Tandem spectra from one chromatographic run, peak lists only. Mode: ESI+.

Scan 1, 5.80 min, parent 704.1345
m/z 86.097:3 | 125.000:6 | 184.073:100 | 185.076:11 | 685.566:4 | 686.568:3

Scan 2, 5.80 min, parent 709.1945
m/z 86.096:3 | 184.073:100 | 185.076:43 | 186.076:28 | 496.499:3 | 520.508:5 | 526.504:9 | 526.527:4 | 650.506:21 | 650.534:5

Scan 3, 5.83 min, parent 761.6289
m/z 184.073:23 | 576.507:3 | 703.576:100 | 761.621:24

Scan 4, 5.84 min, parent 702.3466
m/z 124.999:3 | 184.073:100 | 185.073:5 | 264.266:2 | 539.528:4 | 540.530:8 | 560.458:4 | 561.482:18 | 561.511:2 | 684.579:3 | 685.564:14 | 685.585:4

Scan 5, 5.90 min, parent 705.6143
m/z 125.000:2 | 184.073:100 | 185.076:28 | 186.078:12 | 687.572:4 | 703.334:2

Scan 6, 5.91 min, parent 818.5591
m/z 184.073:45 | 219.176:2 | 339.290:100 | 365.306:99 | 629.546:5 | 731.537:16 | 760.566:3 | 783.550:12 | 801.565:44

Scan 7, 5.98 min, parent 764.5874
m/z 184.072:7 | 337.274:7 | 579.523:12 | 623.503:100 | 706.539:23

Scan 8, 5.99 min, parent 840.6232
m/z 184.074:13 | 757.557:4 | 782.568:100 | 840.623:24

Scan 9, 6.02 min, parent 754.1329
m/z 146.981:10 | 549.488:23 | 571.466:71 | 695.460:100 | 752.129:3

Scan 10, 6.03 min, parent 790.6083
m/z 184.074:14 | 369.352:4 | 649.508:3 | 732.554:100 | 790.607:18

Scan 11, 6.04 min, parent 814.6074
m/z 184.073:14 | 341.305:2 | 342.308:3 | 627.539:6 | 628.539:13 | 629.539:52 | 673.517:4 | 756.553:100

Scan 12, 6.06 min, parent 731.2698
m/z 124.999:3 | 184.073:100 | 185.076:13 | 695.469:3 | 705.570:2 | 705.600:2 | 706.596:9 | 707.609:3 | 727.586:5 | 728.578:13 | 729.577:5

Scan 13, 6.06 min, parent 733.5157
m/z 86.097:3 | 125.000:9 | 184.073:100 | 185.075:45 | 497.344:2 | 550.490:2 | 731.219:12

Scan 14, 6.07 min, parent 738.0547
m/z 184.072:5 | 187.082:1 | 280.264:1 | 311.263:1 | 444.227:1 | 476.297:1 | 476.321:5 | 478.328:6 | 522.532:5 | 549.482:6 | 597.496:27 | 609.909:1 | 609.933:2 | 610.930:3 | 640.447:4 | 679.473:1 | 683.491:4 | 684.447:2 | 684.471:2 | 684.512:1 | 720.547:3 | 721.574:3 | 732.525:1 | 732.560:6 | 733.542:3 | 733.564:10 | 733.583:2 | 738.045:100

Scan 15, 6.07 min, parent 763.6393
m/z 184.073:21 | 577.516:8 | 578.521:72 | 623.506:12 | 705.585:100

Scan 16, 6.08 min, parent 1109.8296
m/z 184.072:12 | 549.489:2 | 571.464:5 | 695.461:6 | 695.493:2 | 696.460:3 | 705.587:4 | 707.586:3 | 720.549:5 | 727.576:4 | 732.553:87 | 733.558:47 | 734.576:2 | 754.534:100 | 755.537:56 | 756.527:5 | 756.565:3 | 1109.824:82

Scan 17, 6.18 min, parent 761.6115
m/z 125.000:3 | 184.073:100 | 185.076:48 | 186.078:36 | 187.080:5 | 620.537:3 | 759.147:6

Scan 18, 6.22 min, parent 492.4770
m/z 82.066:1 | 224.237:4 | 236.237:56 | 252.267:3 | 254.251:8 | 264.270:24 | 282.280:4 | 411.093:1 | 462.451:1 | 462.484:2 | 474.462:7 | 492.482:100

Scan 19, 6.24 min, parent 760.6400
m/z 86.097:3 | 125.000:8 | 184.073:100 | 185.075:59 | 186.077:34 | 619.530:9 | 758.151:13

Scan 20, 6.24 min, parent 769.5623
m/z 146.982:2 | 184.073:18 | 586.488:5 | 597.488:11 | 628.522:4 | 710.497:2 | 721.481:12 | 758.568:100 | 759.569:2 | 760.585:2 | 769.552:81

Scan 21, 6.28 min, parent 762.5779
m/z 184.073:11 | 185.077:5 | 186.078:5 | 187.081:1 | 577.519:13 | 621.485:2 | 621.530:1 | 719.460:1 | 758.566:1 | 762.581:100

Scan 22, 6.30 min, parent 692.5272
m/z 184.072:21 | 314.277:2 | 549.488:11 | 550.491:16 | 551.494:100 | 577.519:14

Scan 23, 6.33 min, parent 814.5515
m/z 629.548:100 | 673.513:21 | 754.469:2 | 814.552:95

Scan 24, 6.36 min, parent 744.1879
m/z 184.074:62 | 185.076:4 | 309.237:2 | 311.255:2 | 313.274:28 | 314.279:8 | 315.284:8 | 363.289:2 | 547.476:6 | 549.495:8 | 575.483:3 | 575.513:6 | 599.504:4 | 600.512:11 | 601.514:82 | 602.514:81 | 603.517:100 | 629.549:4 | 727.519:4 | 727.561:3 | 741.576:2 | 742.503:3

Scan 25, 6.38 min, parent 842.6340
m/z 184.074:12 | 784.587:100 | 842.639:21

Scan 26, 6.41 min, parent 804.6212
m/z 184.072:18 | 746.566:100

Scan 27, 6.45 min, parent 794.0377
m/z 146.983:2 | 184.074:27 | 185.074:3 | 589.490:3 | 589.519:4 | 606.559:5 | 608.559:10 | 611.490:9 | 611.526:3 | 651.533:6 | 652.514:7 | 652.544:19 | 653.523:5 | 653.554:3 | 734.556:4 | 734.588:3 | 735.482:11 | 735.576:100 | 735.632:5 | 736.557:7 | 736.581:11 | 784.583:51 | 785.580:14 | 785.609:11 | 785.629:3 | 786.561:3 | 786.579:6 | 786.613:3

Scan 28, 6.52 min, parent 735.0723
m/z 86.098:4 | 125.000:10 | 184.073:100 | 185.075:9 | 496.340:3 | 732.221:4

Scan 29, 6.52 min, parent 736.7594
m/z 86.097:3 | 125.000:8 | 184.073:100 | 185.076:59 | 186.077:35 | 497.342:3 | 498.344:3 | 734.225:11

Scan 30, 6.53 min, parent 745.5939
m/z 184.073:27 | 551.505:2 | 573.488:5 | 602.521:25 | 603.528:22 | 604.529:100 | 697.480:6 | 734.566:51 | 735.571:2

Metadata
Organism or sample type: Homo sapiens
Treatment: BSA-oleate
Medium: delipidated serum DMEM
Genotype: vector control
Strain: HuH-7_Lok
Dose: 200 µM oleate for 24 h
Material: HuH-7_Lok liver cell line cells
Project: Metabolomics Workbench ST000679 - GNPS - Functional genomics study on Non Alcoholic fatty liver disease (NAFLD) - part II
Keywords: Metabolomics Workbench, ST000679, MS analysis
MassIVE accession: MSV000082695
